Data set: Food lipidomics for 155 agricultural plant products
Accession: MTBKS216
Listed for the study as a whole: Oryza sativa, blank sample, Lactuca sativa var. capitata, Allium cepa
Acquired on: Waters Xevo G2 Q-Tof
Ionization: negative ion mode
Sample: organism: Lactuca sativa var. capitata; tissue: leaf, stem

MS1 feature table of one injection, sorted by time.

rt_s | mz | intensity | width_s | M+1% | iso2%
374 | 842.583 | 2.7e2 | 4 | - | -
374 | 826.550 | 1.9e2 | 3 | - | -
374 | 1127.711 | 4.0e2 | 3 | - | -
374 | 1093.750 | 2.4e2 | 6 | - | -
374 | 602.517 | 4.2e2 | 3 | - | -
374 | 898.697 | 2.8e2 | 2 | - | -
375 | 144.881 | 2.8e2 | 3 | - | -
375 | 669.436 | 2.4e2 | 2 | - | -
375 | 121.031 | 2.3e2 | 2 | - | -
375 | 672.457 | 1.9e2 | 2 | - | -
375 | 219.845 | 1.9e2 | 2 | - | -
375 | 1114.731 | 1.7e2 | 2 | - | -
375 | 868.603 | 1.7e2 | 2 | - | -
375 | 902.668 | 1.5e2 | 3 | - | -
375 | 991.753 | 2.9e2 | 3 | - | -
375 | 916.694 | 2.8e2 | 1 | - | -
375 | 1087.722 | 1.9e2 | 2 | - | -
375 | 174.959 | 1.9e2 | 2 | - | -
375 | 909.690 | 1.6e2 | 2 | - | -
375 | 195.815 | 5.3e2 | 2 | - | -
375 | 772.653 | 3.8e2 | 1 | - | -
375 | 938.636 | 3.4e2 | 2 | - | -
375 | 928.672 | 1.4e2 | 2 | - | -
376 | 912.676 | 2.1e2 | 1 | 91 | -
376 | 162.839 | 1.6e2 | 5 | - | -
376 | 843.666 | 2.0e2 | 1 | - | -
376 | 920.658 | 2.6e2 | 2 | - | -
376 | 802.563 | 2.0e2 | 4 | - | -
376 | 139.006 | 1.9e2 | 2 | - | -
376 | 160.842 | 2.2e2 | 3 | - | -
376 | 852.656 | 1.4e2 | 2 | - | -
377 | 691.435 | 2.0e2 | 3 | - | -
377 | 871.662 | 4.9e2 | 1 | - | -
377 | 137.011 | 2.9e2 | 1 | - | -
377 | 966.634 | 2.6e2 | 1 | - | -
377 | 219.847 | 2.5e2 | 5 | - | -
377 | 872.687 | 1.5e2 | 2 | - | -
377 | 875.646 | 2.2e2 | 1 | - | -
377 | 926.680 | 2.0e2 | 2 | - | -
377 | 187.946 | 1.6e2 | 3 | - | -
377 | 125.037 | 1.3e2 | 3 | - | -
378 | 827.634 | 1.6e2 | 2 | - | -
378 | 900.677 | 4.0e2 | 3 | - | -
378 | 142.884 | 3.4e2 | 2 | - | -
378 | 1058.767 | 2.1e2 | 2 | - | -
378 | 912.652 | 2.6e2 | 2 | - | -
378 | 697.477 | 1.7e2 | 1 | - | -
378 | 106.040 | 1.6e2 | 3 | - | -
378 | 123.056 | 1.6e2 | 4 | - | -
378 | 826.639 | 5.5e2 | 4 | - | -
378 | 967.641 | 3.2e2 | 1 | - | -
378 | 187.937 | 1.6e2 | 2 | - | -
379 | 199.808 | 3.8e2 | 1 | - | -
379 | 1080.785 | 2.0e2 | 2 | - | -
379 | 966.652 | 1.9e2 | 2 | - | -
379 | 124.051 | 1.8e2 | 2 | - | -
379 | 696.458 | 2.9e2 | 4 | - | -
379 | 843.576 | 3.2e2 | 2 | - | -
379 | 862.679 | 1.9e2 | 2 | - | -
380 | 136.054 | 1.7e2 | 2 | - | -
380 | 694.461 | 1.4e2 | 2 | - | -
380 | 773.668 | 1.4e2 | 2 | - | -
380 | 1057.753 | 3.8e2 | 3 | - | -
380 | 905.654 | 1.9e2 | 4 | - | -
380 | 139.008 | 1.5e2 | 4 | - | -
380 | 695.459 | 4.7e2 | 2 | - | -
380 | 1441.912 | 2.4e2 | 4 | - | -
380 | 322.713 | 1.8e2 | 3 | - | -
381 | 931.661 | 2.9e2 | 2 | - | -
381 | 802.555 | 2.7e2 | 3 | - | -
381 | 937.520 | 2.9e2 | 2 | - | -
381 | 693.459 | 2.2e2 | 4 | - | -
381 | 1058.750 | 1.6e2 | 2 | - | -
381 | 824.530 | 1.3e2 | 2 | - | -
381 | 1442.902 | 4.4e2 | 2 | - | -
382 | 144.883 | 3.1e2 | 4 | - | -
382 | 912.699 | 4.8e2 | 5 | - | -
382 | 130.039 | 1.5e2 | 2 | - | -
382 | 148.052 | 3.2e2 | 3 | - | -
382 | 1056.771 | 3.5e2 | 3 | 63 | -
382 | 1055.795 | 2.8e2 | 2 | - | -
382 | 1090.745 | 2.5e2 | 4 | - | -
382 | 144.880 | 2.4e2 | 3 | - | -
383 | 695.467 | 3.5e2 | 5 | - | -
383 | 966.654 | 1.5e2 | 2 | - | -
383 | 826.654 | 1.4e2 | 4 | - | -
384 | 195.813 | 4.9e2 | 8 | - | -
384 | 870.616 | 4.6e2 | 4 | - | -
384 | 1069.763 | 3.8e2 | 5 | - | -
384 | 1126.723 | 3.8e2 | 3 | - | -
384 | 756.655 | 3.2e2 | 4 | - | -
384 | 125.035 | 1.3e2 | 4 | - | -
385 | 1041.734 | 2.5e2 | 3 | - | -
385 | 1073.758 | 2.5e2 | 4 | - | -
385 | 139.006 | 1.7e2 | 5 | - | -
385 | 1073.734 | 4.8e2 | 3 | - | -
385 | 729.640 | 3.8e2 | 4 | - | -
385 | 1063.720 | 3.6e2 | 3 | - | -
385 | 1074.753 | 3.4e2 | 4 | - | -
386 | 1068.772 | 4.5e2 | 3 | - | -
386 | 1443.944 | 1.9e2 | 3 | - | -
386 | 671.457 | 4.6e2 | 5 | - | -
386 | 1105.712 | 3.2e2 | 4 | - | -
386 | 142.880 | 2.9e2 | 4 | - | -
386 | 121.027 | 1.4e2 | 3 | - | -
386 | 1068.750 | 4.6e2 | 7 | - | -
387 | 320.716 | 2.8e2 | 3 | - | -
387 | 1063.706 | 2.6e2 | 2 | - | -
387 | 182.837 | 2.5e2 | 2 | - | -
387 | 1075.744 | 2.1e2 | 3 | - | -
387 | 1091.739 | 1.9e2 | 6 | - | -
387 | 1125.698 | 3.7e2 | 2 | 33 | -
387 | 1106.734 | 1.8e2 | 4 | - | -
387 | 194.931 | 1.4e2 | 2 | - | -
387 | 915.691 | 3.5e2 | 3 | - | -
387 | 803.571 | 2.6e2 | 2 | - | -
387 | 672.466 | 1.7e2 | 1 | - | -
387 | 873.665 | 1.3e2 | 3 | - | -
388 | 134.037 | 3.8e2 | 2 | - | -
388 | 1104.748 | 2.9e2 | 2 | - | -
388 | 1074.740 | 1.9e2 | 2 | - | -
388 | 124.055 | 1.4e2 | 8 | - | -
388 | 575.504 | 2.2e2 | 4 | - | -
388 | 219.844 | 2.1e2 | 4 | - | -
388 | 1065.723 | 1.4e2 | 3 | - | -
388 | 679.534 | 2.7e2 | 1 | - | -
388 | 730.638 | 2.2e2 | 2 | - | -
388 | 693.447 | 3.5e2 | 4 | - | -
388 | 160.845 | 2.0e2 | 6 | - | -
388 | 868.616 | 1.6e2 | 3 | - | -
388 | 928.710 | 1.5e2 | 2 | - | -
389 | 885.656 | 2.4e2 | 2 | - | -
389 | 1129.729 | 1.9e2 | 2 | - | -
389 | 1090.731 | 1.7e2 | 3 | - | -
389 | 762.584 | 1.3e2 | 3 | - | -
389 | 966.645 | 1.2e2 | 2 | - | -
389 | 1441.938 | 3.6e2 | 2 | - | -
389 | 827.627 | 1.5e2 | 3 | - | -
389 | 106.042 | 3.3e2 | 1 | - | -
389 | 174.957 | 1.5e2 | 1 | - | -
390 | 929.691 | 2.2e2 | 2 | - | -
390 | 871.605 | 2.0e2 | 1 | - | -
390 | 883.669 | 1.7e2 | 2 | - | -
390 | 695.474 | 3.8e2 | 4 | - | -
390 | 854.652 | 2.1e2 | 2 | - | -
390 | 714.506 | 1.7e2 | 3 | - | -
390 | 928.693 | 1.7e2 | 2 | - | -
390 | 713.505 | 1.7e2 | 3 | - | -
390 | 1105.733 | 1.4e2 | 3 | - | -
390 | 915.674 | 3.7e2 | 3 | - | -
390 | 842.592 | 3.1e2 | 4 | - | -
390 | 871.638 | 2.5e2 | 2 | - | -
391 | 1033.795 | 1.7e2 | 2 | - | -
391 | 868.599 | 1.6e2 | 2 | - | -
391 | 1033.782 | 2.6e2 | 2 | - | -
391 | 696.469 | 1.4e2 | 2 | - | -
391 | 199.810 | 3.2e2 | 3 | - | -
391 | 855.680 | 1.8e2 | 2 | - | -
391 | 144.882 | 4.1e2 | 4 | - | -
391 | 669.449 | 2.8e2 | 2 | - | -
391 | 802.558 | 1.7e2 | 3 | - | -
392 | 882.676 | 2.4e2 | 3 | - | -
392 | 763.599 | 2.4e2 | 2 | - | -
392 | 908.688 | 2.8e2 | 4 | - | -
392 | 884.683 | 1.3e2 | 2 | - | -
392 | 672.470 | 3.6e2 | 3 | - | -
392 | 219.847 | 3.1e2 | 1 | - | -
393 | 854.652 | 2.0e2 | 3 | - | -
393 | 885.688 | 1.7e2 | 2 | - | -
393 | 1442.914 | 2.9e2 | 4 | - | -
393 | 162.839 | 2.3e2 | 3 | - | -
393 | 842.578 | 1.8e2 | 3 | - | -
393 | 672.491 | 2.0e2 | 2 | 64 | -
393 | 871.630 | 1.7e2 | 3 | - | -
394 | 843.584 | 3.8e2 | 1 | - | -
394 | 123.059 | 2.2e2 | 2 | - | -
394 | 216.909 | 2.2e2 | 4 | - | -
394 | 653.580 | 1.7e2 | 2 | - | -
394 | 764.609 | 1.5e2 | 2 | - | -
394 | 608.491 | 5.0e2 | 3 | - | -
394 | 142.882 | 3.4e2 | 2 | - | -
394 | 127.052 | 2.9e2 | 3 | - | -
394 | 182.841 | 2.2e2 | 2 | - | -
394 | 324.717 | 2.4e2 | 3 | - | -
394 | 187.940 | 2.3e2 | 2 | - | -
394 | 915.688 | 1.9e2 | 2 | - | -
394 | 1057.785 | 4.3e2 | 3 | - | -
394 | 1443.951 | 2.9e2 | 2 | - | -
394 | 542.523 | 1.7e2 | 3 | - | -
394 | 912.681 | 1.5e2 | 1 | - | -
395 | 1005.764 | 1.8e2 | 3 | - | -
395 | 1443.926 | 5.1e2 | 2 | - | -
395 | 465.470 | 2.4e2 | 2 | - | -
395 | 1031.790 | 2.4e2 | 2 | - | -
395 | 124.054 | 2.2e2 | 4 | - | -
395 | 587.499 | 2.1e2 | 2 | - | -
395 | 915.709 | 2.9e2 | 2 | - | -
395 | 870.631 | 3.1e2 | 2 | - | -
395 | 696.459 | 2.4e2 | 2 | - | -
396 | 672.467 | 4.1e2 | 3 | - | -
